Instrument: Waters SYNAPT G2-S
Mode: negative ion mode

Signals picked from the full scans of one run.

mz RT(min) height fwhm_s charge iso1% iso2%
387.180 9.08 5.7e3 3 - - -
721.358 9.08 2.7e3 6 - - -
463.233 9.08 1.5e3 5 - - -
783.390 9.08 1.1e3 30 - - -
405.230 9.08 1.0e3 15 - - -
801.403 9.08 9.8e2 44 - - -
600.202 9.10 5.2e3 10 1 42 -
437.268 9.10 5.1e3 4 - - -
499.305 9.10 4.7e3 5 1 35 -
303.232 9.10 3.8e3 10 1 21 -
529.312 9.10 3.2e3 40 1 32 -
323.189 9.10 2.9e3 5 - - -
515.278 9.10 2.3e3 5 - - -
562.355 9.10 2.0e3 5 - - -
507.331 9.10 1.7e3 13 - - -
640.194 9.10 1.2e3 7 - - -
448.308 9.10 1.0e3 7 - - -
362.236 9.12 7.7e3 5 1 21 -
699.366 9.12 4.6e3 7 1 36 -
389.233 9.12 3.3e3 6 - - -
522.326 9.12 2.2e3 6 - - -
403.223 9.12 1.1e3 7 - - -
799.386 9.12 1.0e3 25 - - -
825.401 9.14 5.2e3 28 1 45 -
777.435 9.14 3.5e3 6 1 37 -
629.332 9.14 2.9e3 5 - - -
466.293 9.14 1.2e3 12 - - -
277.184 9.14 1.2e3 10 - - -
944.588 9.14 1.1e3 19 - - -
445.222 9.15 6.0e3 5 - - -
311.222 9.15 5.8e3 12 - - -
360.217 9.15 2.3e3 5 - - -
556.288 9.15 2.3e3 5 1 42 -
506.287 9.15 2.2e3 9 - - -
433.259 9.15 2.0e3 7 - - -
865.433 9.15 2.0e3 27 - - -
549.283 9.15 1.9e3 7 - - -
836.533 9.15 1.5e3 17 - - -
855.412 9.15 1.3e3 26 1 58 -
787.386 9.15 1.1e3 37 - - -
555.327 9.15 1.1e3 22 - - -
841.396 9.18 2.1e3 24 1 60 -
576.203 9.18 9.7e2 7 - - -
583.197 9.20 9.0e3 6 1 32 -
255.233 9.20 6.4e3 6 - - -
498.260 9.20 3.5e3 6 - - -
623.189 9.20 2.8e3 5 - - -
552.335 9.20 1.7e3 4 - - -
613.335 9.20 9.6e2 10 - - -
551.259 9.22 5.2e3 6 1 30 -
447.310 9.22 2.5e3 10 - - -
546.280 9.22 2.1e3 20 - - -
562.317 9.22 2.1e3 7 - - -
561.315 9.22 2.0e3 7 - - -
480.305 9.22 1.8e3 8 - - -
520.303 9.22 1.5e3 28 - - -
823.384 9.22 1.4e3 33 1 62 -
721.362 9.23 3.5e3 4 - - -
434.236 9.23 9.3e2 11 - - -
537.282 9.25 4.3e3 7 1 29 -
416.280 9.25 1.7e3 7 - - -
881.428 9.25 1.4e3 40 - - -
480.275 9.27 6.3e3 7 - - -
388.252 9.27 3.4e3 7 - - -
513.342 9.27 2.1e3 4 - - -
867.449 9.27 1.1e3 48 - - -
471.347 9.28 6.8e3 6 1 29 -
459.272 9.28 5.4e3 4 1 29 -
495.235 9.28 5.3e3 3 - - -
570.305 9.28 1.8e3 5 - - -
402.265 9.28 1.8e3 4 - - -
489.277 9.28 1.6e3 6 - - -
723.512 9.28 1.5e3 52 1 72 -
469.256 9.28 1.3e3 10 - - -
713.350 9.30 5.9e3 23 1 41 -
531.305 9.30 3.6e3 7 1 29 -
457.257 9.30 3.4e3 5 - - -
452.277 9.30 3.3e3 6 - - -
494.287 9.30 3.0e3 7 - - -
183.012 9.30 1.9e3 10 - - -
449.326 9.30 1.7e3 5 - - -
527.357 9.30 1.6e3 5 - - -
615.388 9.32 7.1e3 4 - - -
685.354 9.32 5.0e3 16 1 39 -
739.365 9.32 3.9e3 28 1 40 -
450.261 9.32 3.6e3 6 - - -
498.261 9.32 3.4e3 3 - - -
507.312 9.32 2.6e3 10 - - -
575.332 9.32 2.0e3 5 - - -
863.418 9.32 1.4e3 29 - - -
757.377 9.32 1.4e3 20 - - -
727.364 9.32 1.3e3 57 - - -
839.419 9.32 1.3e3 43 - - -
837.401 9.32 1.0e3 16 - - -
583.327 9.32 9.9e2 9 - - -
797.408 9.32 9.5e2 20 - - -
793.375 9.32 9.3e2 16 - - -
281.248 9.34 9.4e3 6 1 16 -
523.303 9.34 6.9e3 7 1 30 -
528.308 9.34 6.9e3 79 - - -
808.394 9.34 5.3e3 28 - - -
609.212 9.34 4.6e3 5 1 39 -
809.403 9.34 4.6e3 28 1 36 -
619.420 9.34 3.4e3 31 1 38 -
584.298 9.34 3.2e3 5 1 55 -
587.316 9.34 2.9e3 4 - - -
194.906 9.34 2.6e3 5 - - -
473.325 9.34 2.6e3 11 - - -
513.285 9.34 2.5e3 6 - - -
577.275 9.34 2.4e3 6 1 40 -
575.294 9.34 1.8e3 6 - - -
117.929 9.34 1.6e3 40 - - -
393.171 9.34 1.4e3 12 - - -
492.345 9.34 1.4e3 20 - - -
99.926 9.34 1.3e3 67 - - -
795.391 9.34 1.2e3 32 - - -
432.312 9.34 1.1e3 9 - - -
832.504 9.34 1.1e3 12 - - -
775.541 9.34 1.0e3 24 - - -
701.530 9.34 9.4e2 20 - - -
769.376 9.36 6.7e3 25 1 44 -
771.390 9.36 4.5e3 34 1 37 -
715.574 9.36 2.2e3 77 - - -
505.314 9.36 2.0e3 10 - - -
776.597 9.36 1.7e3 66 - - -
767.361 9.36 1.4e3 29 - - -
341.188 9.36 1.2e3 9 - - -
543.328 9.38 1.6e3 4 - - -
533.287 9.38 1.3e3 10 - - -
699.333 9.38 1.1e3 14 - - -
879.449 9.38 9.9e2 18 - - -
701.350 9.40 7.2e3 24 1 43 15
275.201 9.40 7.0e3 4 - - -
631.383 9.40 6.0e3 4 1 37 -
902.520 9.40 1.6e3 16 - - -
655.344 9.42 3.8e3 7 1 41 -
447.249 9.42 2.6e3 5 - - -
457.233 9.42 1.6e3 10 - - -
463.225 9.42 1.3e3 5 - - -
437.264 9.42 1.1e3 7 - - -
899.489 9.42 1.0e3 30 1 87 -
493.351 9.42 1.0e3 9 - - -
567.202 9.43 4.9e3 6 1 32 -
309.206 9.43 3.5e3 6 - - -
455.352 9.43 2.2e3 4 - - -
269.211 9.43 2.0e3 4 - - -
549.284 9.43 1.9e3 7 - - -
541.313 9.43 1.7e3 10 - - -
866.434 9.43 1.2e3 17 - - -
520.303 9.43 1.0e3 4 - - -
765.341 9.43 9.9e2 12 - - -
431.243 9.45 2.6e3 15 - - -
459.235 9.45 2.3e3 8 - - -
535.264 9.45 2.2e3 8 1 44 -
435.250 9.45 2.0e3 7 - - -
544.264 9.45 1.2e3 6 - - -
607.196 9.45 1.1e3 6 - - -
622.208 9.45 1.0e3 4 - - -
433.214 9.47 2.7e3 5 - - -
779.396 9.47 2.5e3 35 1 46 -
349.201 9.47 1.6e3 48 - - -
737.350 9.47 1.4e3 24 - - -
464.278 9.47 1.2e3 10 - - -
731.376 9.47 1.1e3 6 - - -
715.365 9.48 7.2e3 24 1 36 22
450.261 9.48 2.9e3 4 - - -
741.380 9.48 2.9e3 28 1 49 -
709.354 9.48 2.1e3 35 1 52 -
926.576 9.48 1.6e3 5 1 59 -
564.371 9.48 1.5e3 8 - - -
876.488 9.48 1.4e3 7 - - -
700.355 9.48 1.1e3 11 - - -
939.503 9.48 1.0e3 24 - - -
313.238 9.48 1.0e3 17 - - -
471.332 9.50 5.6e3 6 - - -
309.206 9.50 3.2e3 5 - - -
537.282 9.50 3.1e3 10 - - -
545.320 9.50 2.7e3 7 - - -
443.206 9.50 2.4e3 6 - - -
781.409 9.50 1.8e3 24 1 47 -
711.369 9.50 1.7e3 47 - - -
521.329 9.50 1.3e3 22 - - -
848.529 9.50 1.1e3 44 - - -
797.279 9.50 1.1e3 12 - - -
295.227 9.52 5.6e3 5 - - -
538.314 9.52 5.3e3 5 - - -
677.373 9.52 3.0e3 5 - - -
729.379 9.52 1.4e3 14 - - -
580.232 9.52 1.2e3 6 - - -
796.532 9.52 9.9e2 26 - - -
381.230 9.55 9.2e3 6 1 21 -
638.329 9.55 8.3e3 7 1 26 -
241.217 9.55 3.9e3 7 - - -
506.249 9.55 3.8e3 6 - - -
597.213 9.55 2.8e3 6 - - -
811.420 9.55 1.8e3 36 - - -
581.307 9.55 1.1e3 24 - - -
471.347 9.56 8.8e3 6 1 35 -
307.194 9.56 6.6e3 8 1 18 -
593.217 9.56 5.1e3 9 1 39 -
